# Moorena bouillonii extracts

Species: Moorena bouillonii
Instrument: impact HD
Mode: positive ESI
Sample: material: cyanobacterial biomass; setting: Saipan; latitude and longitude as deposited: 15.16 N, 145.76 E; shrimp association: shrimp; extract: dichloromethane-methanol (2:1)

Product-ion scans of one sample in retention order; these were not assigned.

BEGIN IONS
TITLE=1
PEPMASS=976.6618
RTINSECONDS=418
109.000 12
121.038 2
163.078 4
164.086 28
165.089 3
224.148 6
272.115 76
273.119 14
288.147 3
300.112 15
301.114 3
427.215 5
540.401 15
541.407 5
554.319 4
566.386 4
568.398 56
569.401 20
570.407 5
693.481 6
694.487 2
695.501 100
696.505 50
697.507 11
820.588 3
822.602 51
823.607 27
824.603 7
END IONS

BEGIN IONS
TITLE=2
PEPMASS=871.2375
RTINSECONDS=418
290.125 4
608.259 3
623.243 2
624.255 3
636.247 3
668.280 3
679.134 2
683.259 4
684.272 4
685.267 3
775.243 2
793.204 23
794.209 10
795.207 9
796.205 3
811.180 7
813.177 3
821.200 10
822.190 4
823.195 3
829.187 3
835.263 4
853.226 100
854.229 47
855.225 44
856.226 15
857.221 2
871.235 38
END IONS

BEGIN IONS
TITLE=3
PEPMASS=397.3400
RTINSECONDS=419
69.036 28
81.038 10
83.017 3
83.054 14
97.035 74
98.039 5
109.037 100
109.073 4
110.041 11
119.058 3
123.055 11
125.105 8
133.075 5
135.091 4
143.063 3
145.077 3
147.093 4
159.094 7
161.108 4
177.105 4
199.130 3
255.195 3
271.193 5
273.208 3
327.257 3
394.340 14
395.343 14
397.339 43
END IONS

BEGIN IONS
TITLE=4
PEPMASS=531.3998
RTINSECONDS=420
164.084 3
191.085 100
192.089 10
209.098 11
248.112 3
253.090 14
531.399 4
END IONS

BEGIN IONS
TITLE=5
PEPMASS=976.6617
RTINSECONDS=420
109.000 11
164.085 39
165.088 4
224.147 7
272.116 88
273.118 15
288.146 5
300.110 14
427.216 5
503.239 5
538.393 8
540.400 18
541.404 6
566.383 20
567.388 8
568.398 58
569.400 24
570.406 4
693.485 31
694.492 13
695.500 100
696.506 45
697.509 10
820.584 12
821.585 9
822.601 46
823.603 21
824.609 9
END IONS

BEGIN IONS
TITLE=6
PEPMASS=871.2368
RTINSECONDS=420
164.084 5
207.079 3
248.113 5
262.131 5
276.111 5
290.128 14
417.233 8
544.336 8
545.336 5
625.249 3
669.253 5
685.261 3
751.153 4
793.208 18
794.207 10
795.211 9
811.187 7
813.178 3
821.203 9
822.219 4
853.225 100
854.228 46
855.228 34
856.224 13
868.598 3
869.439 3
869.575 4
871.234 26
END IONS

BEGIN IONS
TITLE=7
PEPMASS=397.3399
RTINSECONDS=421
69.036 21
79.021 3
81.037 6
83.053 17
95.055 4
97.035 77
98.038 4
107.056 3
109.037 100
109.072 5
110.040 9
121.074 4
123.054 12
125.107 8
133.076 3
134.072 3
147.093 5
149.109 3
159.094 3
171.094 3
177.106 3
213.148 5
255.194 3
271.193 3
327.260 4
394.342 4
395.344 6
397.341 45
END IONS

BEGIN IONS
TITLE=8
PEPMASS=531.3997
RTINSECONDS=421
191.085 100
192.088 12
209.097 10
248.113 3
253.091 10
253.139 3
276.110 2
531.400 6
END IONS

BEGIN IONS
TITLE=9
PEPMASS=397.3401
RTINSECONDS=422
69.036 21
79.021 3
81.038 7
83.054 19
95.055 4
97.035 83
98.039 6
109.037 100
109.073 4
110.041 9
119.059 3
121.076 3
123.054 9
125.107 9
133.077 3
135.092 3
147.095 3
159.096 5
161.109 4
173.112 3
177.107 3
253.180 3
255.193 3
271.192 5
327.256 5
394.341 3
395.343 4
397.339 46
END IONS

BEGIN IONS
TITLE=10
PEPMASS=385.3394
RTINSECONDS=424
79.022 4
81.038 5
95.055 9
97.035 58
98.039 3
107.057 5
109.037 100
109.073 5
110.040 8
121.075 5
123.054 16
123.090 4
133.076 5
135.092 5
145.078 4
147.093 5
149.109 5
159.095 7
161.111 4
163.091 7
173.111 4
177.108 4
213.145 4
241.180 3
255.197 4
367.327 10
368.330 4
385.339 34
END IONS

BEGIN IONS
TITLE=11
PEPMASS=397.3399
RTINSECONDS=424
69.036 16
79.022 3
81.038 6
83.017 4
83.054 17
97.035 85
98.038 5
109.037 100
109.072 3
110.040 9
121.074 4
123.054 13
123.091 3
125.105 6
133.076 3
135.093 3
147.093 4
149.109 3
159.095 4
161.111 3
199.130 3
213.147 4
231.157 3
253.181 3
255.198 4
271.193 4
327.258 4
397.339 47
END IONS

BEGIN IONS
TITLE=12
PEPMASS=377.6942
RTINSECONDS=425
105.041 75
106.045 11
122.070 9
222.098 4
229.109 5
231.104 9
235.082 4
236.096 15
237.103 7
238.112 11
243.105 100
244.106 13
245.103 40
249.103 6
252.110 7
257.103 16
258.112 28
259.118 4
266.110 50
267.116 6
273.119 13
END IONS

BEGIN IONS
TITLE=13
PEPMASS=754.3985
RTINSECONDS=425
459.217 2
473.229 3
531.237 9
532.241 3
559.231 3
573.285 54
574.289 20
575.294 6
591.261 5
596.465 4
601.281 8
602.283 3
633.307 100
634.311 41
635.314 12
END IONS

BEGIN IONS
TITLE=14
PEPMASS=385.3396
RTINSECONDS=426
81.038 5
95.055 8
97.035 59
98.039 3
107.057 5
109.037 100
109.073 5
110.041 7
119.058 3
121.075 4
123.054 17
123.090 4
133.076 5
135.092 4
145.078 4
147.094 4
149.109 5
159.095 7
161.110 4
163.090 5
163.126 3
173.111 5
177.107 5
213.146 4
241.181 3
255.197 3
367.328 10
385.339 34
END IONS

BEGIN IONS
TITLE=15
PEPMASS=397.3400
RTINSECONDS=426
69.036 21
79.021 3
81.037 6
83.054 17
95.056 4
97.035 77
98.039 5
107.057 3
109.037 100
109.073 4
110.041 9
121.075 3
123.054 10
125.107 8
147.095 4
149.109 4
159.094 4
161.109 3
163.090 4
163.127 3
175.130 3
255.196 3
271.191 5
273.208 3
309.245 3
327.258 4
395.344 6
397.339 54
END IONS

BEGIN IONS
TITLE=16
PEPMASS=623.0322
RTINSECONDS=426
289.932 5
331.943 9
351.952 7
393.963 17
413.970 10
415.966 10
455.983 15
457.978 4
475.990 15
477.985 27
478.985 4
540.003 74
541.007 8
558.015 23
623.031 100
END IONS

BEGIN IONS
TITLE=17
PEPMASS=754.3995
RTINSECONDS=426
473.229 4
531.237 8
532.238 3
559.233 3
573.285 52
574.289 22
575.290 4
591.261 4
596.463 4
601.280 7
602.283 4
633.307 100
634.311 45
635.313 10
END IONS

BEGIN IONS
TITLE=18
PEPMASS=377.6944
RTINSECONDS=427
105.041 78
106.045 6
122.070 9
151.085 5
229.108 6
231.106 7
236.096 18
237.103 11
238.111 13
243.105 100
244.109 9
245.104 34
249.105 6
252.111 6
257.105 9
258.111 30
266.110 49
267.109 4
273.119 5
319.139 4
375.275 5
END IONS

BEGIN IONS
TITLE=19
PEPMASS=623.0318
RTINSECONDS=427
289.931 4
290.915 3
331.944 9
351.954 6
353.948 4
393.964 17
413.971 10
415.967 11
455.983 15
457.979 5
475.990 16
477.985 29
540.004 81
541.008 9
558.015 25
623.032 100
END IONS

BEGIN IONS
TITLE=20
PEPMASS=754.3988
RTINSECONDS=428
459.211 2
473.230 4
531.237 8
532.242 5
559.231 3
573.285 59
574.289 23
575.294 4
591.261 5
596.464 2
601.280 9
602.284 3
633.308 100
634.311 46
635.315 9
END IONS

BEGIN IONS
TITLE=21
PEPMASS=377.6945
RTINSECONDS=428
103.026 4
105.041 81
106.044 7
122.070 10
151.091 3
223.105 3
229.106 5
231.105 8
236.097 20
237.105 12
238.113 7
243.106 100
244.109 7
245.103 45
249.105 6
252.112 10
257.103 20
258.112 27
259.115 3
266.110 41
273.118 11
375.208 3
END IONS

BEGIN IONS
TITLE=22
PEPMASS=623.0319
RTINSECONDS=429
287.937 4
289.931 5
290.916 4
291.928 3
329.949 4
331.943 9
333.941 3
351.952 8
353.948 4
393.963 18
395.958 3
413.970 11
415.966 12
455.982 15
457.980 5
475.989 18
477.985 32
478.981 3
540.003 80
541.005 7
558.015 24
623.031 100
END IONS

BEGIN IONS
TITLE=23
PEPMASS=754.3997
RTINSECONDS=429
459.212 2
473.228 4
531.237 7
532.237 3
559.228 3
573.284 53
574.289 21
575.291 6
591.257 4
601.282 10
602.284 4
633.307 100
634.311 41
635.312 10
751.535 2
754.397 2
END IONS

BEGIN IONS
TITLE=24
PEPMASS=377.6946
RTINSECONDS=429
79.022 5
105.041 71
106.046 12
122.069 12
123.090 5
163.125 5
217.104 5
229.106 8
236.096 18
237.103 5
238.118 8
243.105 100
244.107 7
245.103 38
252.111 14
257.103 19
258.111 51
266.109 63
267.115 8
273.118 17
375.207 8
375.241 6
375.355 6
END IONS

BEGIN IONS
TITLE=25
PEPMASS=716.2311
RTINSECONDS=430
167.033 19
223.048 26
225.028 25
237.063 98
238.065 35
281.037 16
284.997 32
299.051 65
355.060 100
356.061 39
357.058 28
358.227 56
359.019 68
360.019 26
371.090 28
392.189 60
393.200 34
425.187 17
429.084 37
607.248 85
608.250 37
609.252 42
635.241 16
665.252 29
667.266 21
695.299 69
696.302 36
697.300 31
END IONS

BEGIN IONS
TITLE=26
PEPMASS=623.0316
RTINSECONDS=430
269.923 4
289.931 5
290.916 4
291.926 3
329.948 4
331.944 10
351.951 8
353.946 4
393.963 20
413.970 12
415.967 11
455.983 16
457.978 6
475.990 17
477.985 34
478.983 4
540.004 84
541.006 10
558.014 28
623.031 100
END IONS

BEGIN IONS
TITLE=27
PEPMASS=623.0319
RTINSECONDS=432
287.935 3
289.930 6
290.914 4
291.926 4
329.948 3
331.944 9
351.952 8
353.946 4
373.957 4
393.964 19
413.971 11
415.967 11
455.983 17
457.978 6
475.990 19
477.985 33
478.985 5
540.004 83
541.006 10
558.015 27
623.031 100
END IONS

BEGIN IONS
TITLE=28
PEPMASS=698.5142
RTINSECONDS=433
107.057 22
109.073 22
111.053 6
114.063 11
116.044 6
121.074 51
123.090 15
128.081 19
135.092 13
142.099 14
145.078 4
156.116 7
161.111 8
163.090 17
163.126 28
177.107 9
180.118 6
191.160 30
192.163 4
194.136 10
201.146 16
202.149 7
219.158 100
220.161 16
250.202 99
251.206 14
286.182 5
311.283 7
END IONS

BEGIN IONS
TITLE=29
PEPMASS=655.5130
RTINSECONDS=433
163.051 8
177.068 70
178.070 6
207.081 100
208.084 9
239.109 5
253.125 9
283.139 39
284.141 5
329.184 4
359.198 3
453.369 5
454.370 2
455.380 4
471.376 3
483.379 9
485.393 8
486.401 2
515.403 14
516.406 5
517.417 4
540.342 2
547.431 9
548.434 3
591.460 6
623.485 35
624.488 14
625.490 3
END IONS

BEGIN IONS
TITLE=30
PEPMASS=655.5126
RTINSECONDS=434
163.051 8
177.068 68
178.070 8
207.081 100
208.083 11
239.109 4
253.127 8
283.139 34
284.142 5
329.183 2
453.367 6
454.367 2
455.379 2
471.377 3
483.379 8
484.381 2
485.393 7
486.402 2
515.404 12
516.408 6
517.415 4
547.432 8
548.436 3
591.460 3
592.459 3
623.487 31
624.491 10
625.491 3
END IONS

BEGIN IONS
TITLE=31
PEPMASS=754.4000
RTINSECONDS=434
460.211 2
469.357 2
473.234 5
531.239 12
532.243 3
559.232 3
573.284 68
574.289 28
575.293 8
591.259 7
596.463 3
601.281 16
602.287 6
603.288 2
633.307 100
634.310 50
635.317 9
751.537 5
754.392 4
END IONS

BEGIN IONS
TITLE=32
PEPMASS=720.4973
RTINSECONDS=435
146.094 14
358.226 24
359.229 14
392.189 18
393.195 11
497.277 24
547.186 19
573.287 57
574.289 14
605.237 15
607.233 11
633.222 25
633.309 99
634.230 9
634.313 35
635.231 10
635.317 9
641.216 16
665.251 100
666.258 38
667.254 44
668.261 11
683.265 33
685.261 16
701.233 23
702.230 15
703.230 17
720.498 28
END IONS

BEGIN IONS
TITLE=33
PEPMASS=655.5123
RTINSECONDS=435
163.051 9
177.068 80
178.069 6
207.081 100
208.083 12
239.109 3
253.127 7
283.138 38
284.142 5
329.184 3
359.194 2
441.367 2
453.366 7
454.368 2
455.382 4
483.377 8
484.382 3
485.393 10
486.396 3
515.403 17
516.407 5
517.419 4
547.433 10
548.434 3
591.459 5
623.484 37
624.488 13
625.486 3
END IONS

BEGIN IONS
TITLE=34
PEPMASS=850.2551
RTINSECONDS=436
149.022 4
167.034 5
223.047 22
225.027 5
239.080 5
281.038 8
284.998 17
297.071 7
299.050 34
300.050 7
301.049 4
341.009 8
355.061 100
356.062 31
357.060 19
358.060 4
359.021 31
360.021 10
361.020 4
371.093 35
372.093 12
373.082 7
415.032 4
429.083 23
430.085 9
431.080 6
445.115 11
446.114 5
END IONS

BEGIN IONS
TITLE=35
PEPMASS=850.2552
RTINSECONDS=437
149.022 5
167.034 7
223.047 21
224.049 6
225.028 7
239.080 5
281.038 8
284.998 15
297.071 10
299.050 34
300.053 8
301.048 5
341.009 8
355.061 100
356.062 35
357.060 19
359.020 33
360.020 12
361.019 6
371.093 38
372.094 10
373.086 7
415.031 5
429.082 24
430.083 9
431.080 6
445.114 11
446.118 4
END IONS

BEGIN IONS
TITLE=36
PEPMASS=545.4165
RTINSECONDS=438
191.085 100
192.089 13
209.095 2
262.130 3
267.107 3
543.436 3
545.418 14
END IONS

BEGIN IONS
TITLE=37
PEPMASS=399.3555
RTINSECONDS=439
79.022 4
81.038 6
95.055 8
97.035 54
98.039 4
107.057 4
109.037 100
109.073 9
110.040 10
123.016 4
123.054 13
123.092 4
124.059 4
133.077 4
135.093 10
145.078 7
147.093 7
149.110 5
159.094 6
161.110 4
163.090 6
163.125 4
177.107 4
213.147 4
255.198 5
381.344 9
397.333 8
399.355 41
END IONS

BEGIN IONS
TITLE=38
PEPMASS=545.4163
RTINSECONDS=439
191.086 100
192.088 12
223.113 4
262.130 2
267.106 4
543.437 3
545.414 12
END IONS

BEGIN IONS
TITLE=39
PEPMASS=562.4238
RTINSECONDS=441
83.054 5
97.071 7
105.042 20
109.073 4
111.087 5
143.061 4
145.078 5
157.078 4
161.038 5
171.094 4
178.103 10
199.056 9
287.127 9
394.342 4
409.306 7
413.336 8
441.333 7
484.385 5
502.404 5
512.386 15
530.397 100
531.398 42
532.407 11
559.429 8
559.518 8
560.437 5
560.471 7
562.424 23
END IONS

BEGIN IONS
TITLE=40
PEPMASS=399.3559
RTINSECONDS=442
79.022 4
81.037 5
95.056 7
97.035 56
107.057 5
109.037 100
109.074 5
110.041 6
121.038 5
121.075 5
123.054 15
123.090 5
133.076 5
135.092 6
137.071 4
145.077 5
147.093 5
149.109 7
159.095 5
161.111 5
163.089 10
163.126 6
177.110 6
187.131 4
199.130 4
241.182 4
381.343 10
399.355 47
END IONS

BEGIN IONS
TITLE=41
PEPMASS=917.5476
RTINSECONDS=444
518.226 8
520.244 5
531.239 6
532.240 4
535.232 3
537.244 3
549.249 7
559.229 3
564.275 3
591.260 100
592.261 44
593.264 7
607.254 8
608.261 19
609.270 53
610.271 16
611.274 5
623.253 4
640.249 3
830.500 3
883.546 5
885.513 4
886.518 3
899.525 9
900.534 6
901.548 5
915.181 3
917.550 23
END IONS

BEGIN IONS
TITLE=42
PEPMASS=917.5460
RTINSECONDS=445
476.251 3
518.223 6
520.245 7
531.236 8
532.242 3
536.241 5
549.245 5
559.235 4
591.260 100
592.263 41
593.267 9
607.253 9
608.260 17
609.269 54
610.273 16
611.276 6
623.243 5
641.259 3
867.518 3
868.514 3
881.517 3
883.537 5
885.514 5
886.533 3
899.534 8
900.526 9
901.557 3
917.546 31
END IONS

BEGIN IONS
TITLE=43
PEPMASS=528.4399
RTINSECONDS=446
105.041 21
106.045 8
121.037 9
163.094 7
164.085 24
165.067 12
174.072 8
178.102 11
179.087 14
197.060 11
209.067 8
209.098 8
222.131 32
246.130 8
248.113 51
249.114 8
253.141 22
273.169 12
276.110 24
291.180 48
292.185 16
478.403 18
496.411 100
497.416 26
525.385 8
525.442 50
526.447 38
528.443 23
END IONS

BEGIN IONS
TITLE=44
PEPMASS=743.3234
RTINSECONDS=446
116.045 5
535.183 5
537.202 25
538.202 7
539.205 12
581.196 6
597.263 53
598.266 27
599.208 19
599.261 18
600.212 7
600.260 6
601.203 5
623.242 11
641.252 96
642.256 41
643.256 30
644.253 13
655.274 5
657.281 5
683.262 100
684.268 47
685.266 36
686.268 13
701.271 6
740.546 8
741.573 11
743.322 43
END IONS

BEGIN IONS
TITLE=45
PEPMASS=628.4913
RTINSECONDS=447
98.031 4
116.044 11
374.259 100
375.262 18
376.267 2
625.037 3
628.492 8
END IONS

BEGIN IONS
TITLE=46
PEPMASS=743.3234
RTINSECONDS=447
501.222 6
537.203 33
538.212 8
539.198 12
581.198 5
597.263 48
598.264 18
599.208 16
599.262 18
600.207 6
600.259 5
601.213 5
607.288 5
623.240 14
624.245 7
641.253 80
642.257 38
643.250 40
644.254 11
657.280 6
683.262 100
684.268 39
685.264 38
686.267 14
701.275 5
740.531 8
741.558 10
743.320 52
END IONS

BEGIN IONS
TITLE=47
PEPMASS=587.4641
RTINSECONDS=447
95.055 1
105.039 2
123.014 2
145.079 1
146.094 2
153.067 2
164.092 1
181.064 2
207.083 2
262.092 3
291.181 7
305.158 1
307.176 3
333.230 59
334.236 8
335.238 2
421.321 5
475.987 2
545.415 8
546.418 2
558.015 5
584.443 2
584.618 4
585.325 3
585.398 2
585.451 14
585.613 2
587.464 100
END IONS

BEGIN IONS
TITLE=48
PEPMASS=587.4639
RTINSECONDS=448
105.041 2
123.016 1
146.094 4
153.067 2
181.064 2
205.103 1
265.091 1
291.181 7
292.186 2
307.172 1
333.230 47
334.234 11
335.243 1
414.363 1
421.328 3
422.329 2
443.388 2
474.305 2
475.990 2
545.415 6
546.419 2
553.417 1
558.018 7
584.476 1
584.613 3
585.446 10
585.619 2
587.464 100
END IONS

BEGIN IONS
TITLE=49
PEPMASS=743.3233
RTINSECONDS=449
501.227 5
536.193 5
537.205 23
538.210 13
539.202 12
597.260 47
598.265 16
599.203 12
599.267 10
600.210 10
614.479 6
623.243 15
624.246 9
625.247 6
641.253 71
642.256 38
643.251 41
644.248 6
655.270 8
657.288 6
683.264 100
684.270 36
685.261 32
686.263 10
740.542 14
741.557 10
741.632 6
743.322 49
END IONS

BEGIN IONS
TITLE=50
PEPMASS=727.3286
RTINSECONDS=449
507.191 3
549.205 3
565.196 7
566.201 2
567.200 3
593.195 6
595.192 2
607.246 31
608.248 12
609.246 14
610.248 6
625.219 6
626.233 2
627.223 4
635.241 9
636.244 6
637.242 6
638.240 2
667.269 100
668.275 41
669.268 35
670.269 15
671.273 3
685.429 5
686.438 2
725.504 3
725.535 3
727.329 18
END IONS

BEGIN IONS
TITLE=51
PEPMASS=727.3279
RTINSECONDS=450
507.198 3
519.196 3
520.176 3
537.208 3
549.204 3
565.201 8
566.201 5
567.199 3
593.195 6
594.200 3
595.198 3
607.248 40
608.254 20
609.250 17
610.253 4
625.226 9
635.243 15
636.244 6
637.243 4
649.308 3
667.270 100
668.272 45
669.267 42
670.271 13
685.276 4
685.436 4
725.500 5
727.326 14
END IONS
